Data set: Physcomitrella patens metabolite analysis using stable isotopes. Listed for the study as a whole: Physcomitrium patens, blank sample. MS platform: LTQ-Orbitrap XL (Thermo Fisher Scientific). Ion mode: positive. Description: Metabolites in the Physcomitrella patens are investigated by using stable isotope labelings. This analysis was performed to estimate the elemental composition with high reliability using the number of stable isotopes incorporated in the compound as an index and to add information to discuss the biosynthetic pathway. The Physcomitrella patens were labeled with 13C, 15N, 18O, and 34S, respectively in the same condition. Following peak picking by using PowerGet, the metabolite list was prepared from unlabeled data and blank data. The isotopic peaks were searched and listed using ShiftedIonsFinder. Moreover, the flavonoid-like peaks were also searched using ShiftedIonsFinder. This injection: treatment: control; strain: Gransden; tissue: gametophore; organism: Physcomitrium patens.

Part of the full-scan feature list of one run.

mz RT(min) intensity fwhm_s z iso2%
180.649 15.97 8.0e4 10 2 -
272.212 15.97 7.9e4 12 1 -
180.154 15.97 7.6e4 9 2 -
180.133 15.97 6.6e4 12 2 -
180.134 15.97 6.3e4 8 2 -
180.159 15.97 5.5e4 10 2 -
337.194 15.97 5.4e4 9 2 -
180.128 15.97 5.1e4 10 2 -
180.161 15.97 4.3e4 12 2 -
180.125 15.97 3.7e4 8 2 -
180.166 15.97 3.6e4 10 2 -
180.124 15.97 3.4e4 10 - -
180.162 15.97 3.3e4 10 2 -
359.307 15.97 3.1e4 7 - -
180.171 15.97 2.7e4 10 - -
359.251 15.97 2.6e4 7 - -
202.655 15.97 2.5e4 10 - -
180.115 15.97 2.5e4 10 - -
180.172 15.97 2.3e4 8 - -
180.117 15.97 2.2e4 8 - -
180.425 15.97 1.9e4 10 - -
180.110 15.97 1.8e4 12 - -
188.626 15.97 1.8e4 12 - -
197.709 15.97 1.8e4 12 - -
188.629 15.97 1.7e4 12 - -
180.104 15.97 1.7e4 12 - -
188.633 15.97 1.7e4 16 - -
188.637 15.97 1.7e4 12 - -
180.648 16.00 8.3e4 14 2 -
456.154 16.00 6.1e4 19 1 -
216.150 16.00 4.1e4 12 1 -
120.081 16.00 3.4e4 10 - -
547.123 16.00 3.0e4 10 - -
188.107 16.00 2.1e4 12 - -
506.187 16.00 1.9e4 10 - -
180.641 16.02 9.3e4 10 - -
335.127 16.08 3.2e4 14 - -
135.102 16.11 5.9e4 10 - -
281.113 16.11 3.5e4 9 - -
152.128 16.15 2.2e4 10 - -
